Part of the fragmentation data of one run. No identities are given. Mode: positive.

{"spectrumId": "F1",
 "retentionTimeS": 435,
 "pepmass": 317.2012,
 "peakList": [[317.1993,100],[283.2657,41],[307.1092,28],[219.0531,20],[198.0811,16],[167.0641,15],[176.0692,11],[237.0627,10],[189.0487,9],[263.0820,9],[139.0580,7],[154.0748,7],[200.0463,7],[264.0780,6],[252.0778,6],[284.2674,6],[153.0456,6],[251.0827,6]]}

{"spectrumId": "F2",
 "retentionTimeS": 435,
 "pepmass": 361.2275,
 "peakList": [[361.2243,100],[233.1050,13],[198.0859,12],[283.2645,10],[189.0828,9],[242.1105,8],[351.1287,6],[233.0633,6],[307.1053,6],[263.0770,6],[284.2822,5],[211.0884,5],[166.0584,4],[314.6728,4],[157.9230,4],[344.1960,4],[181.0439,4],[167.0652,4]]}

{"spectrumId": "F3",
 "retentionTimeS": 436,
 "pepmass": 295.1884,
 "peakList": [[295.1870,100],[176.0689,32],[219.0562,17],[283.2619,14],[263.0769,13],[207.0578,11],[155.0542,8],[289.0975,8],[112.9892,6],[256.2248,6],[163.0325,6],[119.0354,6],[278.9079,6],[154.0589,5],[161.0652,5],[261.0554,4],[234.8672,4],[266.8966,4]]}

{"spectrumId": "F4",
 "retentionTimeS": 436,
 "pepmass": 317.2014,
 "peakList": [[317.1967,100],[283.2612,25],[198.0827,25],[263.0796,23],[307.1133,15],[189.0813,14],[176.0662,8],[219.0529,6],[237.0652,5],[269.9256,5],[154.0571,5],[251.1393,4],[145.0171,4],[193.0340,4],[121.1027,4],[289.0969,4],[233.0636,4],[175.0269,3]]}

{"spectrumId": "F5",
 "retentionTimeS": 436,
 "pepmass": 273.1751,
 "peakList": [[154.0586,100],[141.0483,19],[251.1621,19],[219.0539,16],[263.0767,15],[132.0445,15],[260.1637,14],[237.0686,9],[189.0417,7],[201.0655,7],[263.2449,6],[252.1610,6],[264.0888,6],[153.0435,6],[251.2386,5],[212.1452,5],[159.0379,5],[145.0524,5]]}

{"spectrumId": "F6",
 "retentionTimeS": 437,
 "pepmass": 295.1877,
 "peakList": [[295.1869,100],[176.0697,69],[283.2590,27],[263.0795,16],[237.0639,8],[201.0506,7],[284.2675,7],[230.9307,6],[251.0792,6],[154.0665,5],[193.0218,5],[167.0677,5],[175.0282,5],[277.0641,5],[145.0215,5],[264.1192,5],[263.1101,4],[266.9486,4]]}

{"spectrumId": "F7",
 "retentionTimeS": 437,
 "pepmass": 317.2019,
 "peakList": [[283.2630,100],[198.0821,70],[307.1025,40],[219.0517,32],[237.0634,32],[284.2732,26],[145.0538,23],[189.0772,20],[263.0770,17],[176.0766,16],[163.0270,14],[233.0702,12],[207.0502,10],[132.0394,9],[246.0693,9],[237.1713,9],[260.9154,9],[308.1056,8]]}

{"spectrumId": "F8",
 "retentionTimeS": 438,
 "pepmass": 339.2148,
 "peakList": [[339.2120,100],[283.2655,26],[220.0955,21],[307.1019,15],[198.0815,13],[145.0559,11],[219.0538,11],[284.2674,11],[286.1817,7],[337.2055,7],[263.0817,6],[317.2064,6],[337.2346,6],[169.0639,5],[197.0719,5],[317.7033,5],[211.0992,5],[317.2636,5]]}

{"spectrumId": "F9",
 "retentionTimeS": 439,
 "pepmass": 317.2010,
 "peakList": [[317.1991,100],[283.2630,24],[198.0834,22],[263.0815,16],[307.1087,13],[189.0803,10],[219.0517,6],[207.0699,6],[207.0465,6],[247.0828,5],[299.1934,4],[309.1066,4],[307.1398,4],[284.2869,4],[237.0656,4],[271.0206,4],[189.0458,3],[281.0914,3]]}

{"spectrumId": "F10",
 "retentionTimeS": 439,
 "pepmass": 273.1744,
 "peakList": [[273.1713,100],[154.0579,77],[219.0587,31],[266.9525,22],[132.0475,22],[251.1568,21],[153.0539,21],[263.0843,20],[237.0661,18],[137.0103,12],[193.0340,11],[194.9126,10],[251.0885,7],[220.8329,4],[155.0917,3],[230.9299,3]]}

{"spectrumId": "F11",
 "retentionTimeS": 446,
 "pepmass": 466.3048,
 "peakList": [[466.2982,100],[463.7949,24],[464.2984,24],[311.2900,23],[463.2886,18],[133.0839,14],[95.0847,8],[278.1387,8],[299.1366,7],[165.1495,7],[325.3416,7],[455.8247,7],[207.0645,6],[229.1172,6],[265.1623,6],[321.1534,6],[392.1960,6],[352.8602,6]]}

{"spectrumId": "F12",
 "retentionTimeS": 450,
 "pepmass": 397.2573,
 "peakList": [[397.2544,100],[311.2960,23],[233.0731,12],[255.1138,12],[251.0778,10],[395.1621,10],[189.0415,9],[264.1214,9],[337.8713,7],[167.0659,6],[211.0879,6],[307.1048,6],[312.3020,6],[237.0570,5],[189.0829,5],[263.0817,5],[207.0527,5],[309.2724,5]]}

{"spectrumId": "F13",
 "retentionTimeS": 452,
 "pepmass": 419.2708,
 "peakList": [[419.2679,100],[311.2941,13],[277.1303,11],[211.0954,6],[233.0697,5],[255.1156,4],[307.1127,4],[233.1050,4],[395.1485,4],[286.1304,4],[189.0483,4],[311.3213,4],[234.1189,4],[277.0986,3],[167.0653,3],[163.0350,3],[309.2748,3],[207.0550,3]]}

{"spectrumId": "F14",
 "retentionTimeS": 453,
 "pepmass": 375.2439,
 "peakList": [[263.0808,100],[311.2944,82],[242.1132,70],[189.0769,59],[307.1050,42],[207.0574,33],[277.0955,32],[351.1302,28],[333.1289,28],[97.1051,27],[167.0647,25],[139.0512,25],[309.2742,25],[191.0711,24],[145.0496,24],[309.8723,24],[189.0468,23],[233.1039,22]]}

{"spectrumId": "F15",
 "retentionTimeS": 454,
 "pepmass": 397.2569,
 "peakList": [[397.2531,100],[264.1260,19],[311.2919,15],[167.0665,13],[263.0818,9],[233.0677,8],[189.0767,7],[207.0462,7],[277.1019,5],[255.1195,5],[377.1447,5],[220.0973,4],[307.1017,4],[179.0163,4],[266.1197,4],[351.1430,4],[215.0506,4],[149.0241,3]]}

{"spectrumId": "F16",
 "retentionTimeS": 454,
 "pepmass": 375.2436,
 "peakList": [[375.2416,100],[311.2950,13],[263.0799,10],[242.1082,8],[307.1067,6],[233.0696,6],[219.0541,6],[212.0982,5],[220.1051,4],[310.2770,4],[331.7132,3],[281.0970,3],[251.0816,3],[163.1460,3],[289.0898,3],[201.1488,3],[355.1804,2],[200.0691,2]]}

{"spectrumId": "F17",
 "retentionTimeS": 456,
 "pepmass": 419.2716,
 "peakList": [[419.2673,100],[311.2950,22],[277.1306,13],[233.1033,9],[277.1000,7],[263.0781,6],[395.1607,6],[255.1232,6],[351.1271,6],[233.0750,6],[189.0401,6],[211.0931,5],[377.1482,5],[312.2986,5],[189.0821,5],[251.0789,4],[167.0715,3],[264.0783,3]]}

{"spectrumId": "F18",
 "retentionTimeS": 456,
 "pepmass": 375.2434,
 "peakList": [[375.2415,100],[311.2927,22],[242.1123,13],[307.1074,12],[211.0919,11],[233.1032,10],[263.0756,8],[189.0774,7],[351.1274,6],[219.0540,5],[133.0842,5],[207.0560,4],[309.2806,4],[185.8850,4],[313.2967,4],[212.0954,4],[334.1376,4],[189.0448,3]]}

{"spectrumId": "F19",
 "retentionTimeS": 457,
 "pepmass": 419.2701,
 "peakList": [[419.2660,100],[311.2924,12],[233.1044,11],[286.1372,10],[255.1146,8],[307.1039,7],[277.1364,6],[207.0537,5],[189.0458,4],[211.0921,4],[395.1550,4],[312.2949,3],[397.2553,3],[145.0521,3],[263.0807,3],[333.1123,3],[233.0674,3],[321.1317,3]]}

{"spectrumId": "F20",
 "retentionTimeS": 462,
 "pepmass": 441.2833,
 "peakList": [[441.2789,100],[233.1060,13],[299.1465,12],[311.2914,9],[233.0719,7],[307.1096,5],[189.0808,5],[278.1371,5],[277.1353,4],[255.1187,4],[388.2449,4],[312.3053,4],[300.1505,4],[308.1604,4],[352.1295,3],[133.0820,3],[307.1357,3],[256.1185,3]]}

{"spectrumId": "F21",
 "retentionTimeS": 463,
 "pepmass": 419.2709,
 "peakList": [[419.2655,100],[311.2959,22],[277.1292,17],[233.1008,17],[255.1196,13],[211.0947,6],[307.1130,5],[312.3043,4],[176.0253,4],[377.1350,4],[333.1171,4],[173.0555,4],[375.7397,4],[277.0987,4],[323.2084,3],[352.1476,3],[242.1137,3],[257.1150,3]]}

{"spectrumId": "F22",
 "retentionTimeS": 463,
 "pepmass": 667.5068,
 "peakList": [[311.2949,100],[667.4976,42],[312.2974,23],[133.0849,5],[145.0851,4],[189.1085,3],[579.4507,2],[623.4673,2],[351.1320,2]]}

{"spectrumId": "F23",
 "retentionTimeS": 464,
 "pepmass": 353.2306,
 "peakList": [[353.2259,100],[311.2934,55],[220.0985,34],[263.0799,28],[307.1061,17],[189.0757,9],[351.1306,9],[312.2970,8],[207.0519,8],[189.0446,8],[219.0531,7],[198.0794,7],[233.0710,7],[300.1919,7],[200.9321,7],[281.0837,5],[163.0275,5],[237.0632,5]]}

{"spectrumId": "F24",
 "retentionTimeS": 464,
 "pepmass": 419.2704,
 "peakList": [[419.2668,100],[189.0760,22],[255.1171,17],[167.0639,15],[311.2919,13],[263.0772,12],[277.1329,10],[395.1552,9],[233.1054,8],[211.0900,8],[312.2923,6],[207.0594,6],[81.0749,5],[257.1120,5],[223.0423,5],[198.0759,4],[234.0709,4],[196.0813,4]]}

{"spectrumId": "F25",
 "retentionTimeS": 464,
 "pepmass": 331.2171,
 "peakList": [[331.2139,100],[198.0833,36],[311.2911,20],[312.2909,16],[176.0698,12],[313.2835,11],[277.0975,9],[307.1074,9],[189.0699,7],[100.9917,7],[219.0614,7],[181.0332,6],[96.0926,5],[156.0532,5],[85.0478,5],[308.1035,5],[254.8912,4],[245.0684,4]]}

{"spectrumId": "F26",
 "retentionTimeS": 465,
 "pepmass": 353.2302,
 "peakList": [[353.2286,100],[311.2965,29],[220.0938,18],[307.1035,11],[263.0804,11],[167.0609,9],[211.0902,8],[219.0499,8],[189.0426,7],[331.3095,7],[176.0776,6],[351.1271,5],[245.0717,5],[312.3015,5],[231.0543,5],[175.0269,4],[81.0693,4],[221.1022,4]]}

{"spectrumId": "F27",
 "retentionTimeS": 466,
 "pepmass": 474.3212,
 "peakList": [[472.2685,100],[471.8076,95],[463.8331,85],[125.1329,73],[471.2997,72],[293.3447,65],[177.1096,62],[429.8349,61],[307.1133,58],[97.0977,54],[337.3087,53],[133.1662,48],[452.7759,48],[357.3349,47],[233.0713,44],[371.1317,43],[134.0876,39],[133.0878,32]]}

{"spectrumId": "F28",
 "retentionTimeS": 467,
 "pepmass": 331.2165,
 "peakList": [[331.2141,100],[198.0820,21],[311.2942,12],[307.1066,12],[263.0873,8],[145.0516,6],[167.0677,6],[154.0566,5],[161.0624,5],[219.0517,5],[207.0485,5],[163.0305,5],[312.3057,4],[245.0859,4],[264.0948,4],[117.0754,4],[79.0295,3],[209.0536,3]]}

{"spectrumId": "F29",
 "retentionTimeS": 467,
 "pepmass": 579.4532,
 "peakList": [[311.2938,100],[579.4459,23],[312.2990,21],[429.3569,11],[133.0901,10],[473.3943,7],[430.3511,4],[313.2978,4],[146.0925,3],[545.3369,3],[251.1681,3],[385.3404,3],[189.1118,2],[321.0204,2],[331.7193,2],[383.8376,2],[271.2104,2]]}

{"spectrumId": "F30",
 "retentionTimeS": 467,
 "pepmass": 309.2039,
 "peakList": [[309.2020,100],[176.0686,48],[307.1064,46],[219.0609,18],[167.0661,18],[263.0804,17],[145.0498,16],[181.0503,15],[140.0011,13],[225.0759,13],[95.0869,12],[175.0261,11],[183.8645,11],[301.2543,11],[137.0140,10],[283.0997,10],[157.0224,9],[258.8570,9]]}

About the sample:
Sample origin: Homo sapiens
Acquired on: maXis
Study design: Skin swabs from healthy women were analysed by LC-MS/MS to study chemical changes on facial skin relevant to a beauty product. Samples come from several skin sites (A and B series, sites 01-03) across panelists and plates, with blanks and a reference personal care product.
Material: facial skin swab
Clinical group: healthy
Extract: ethanol-water 1:1
Method: C18 reverse phase, ESI positive, maXis
Project: Shiseido skin samples
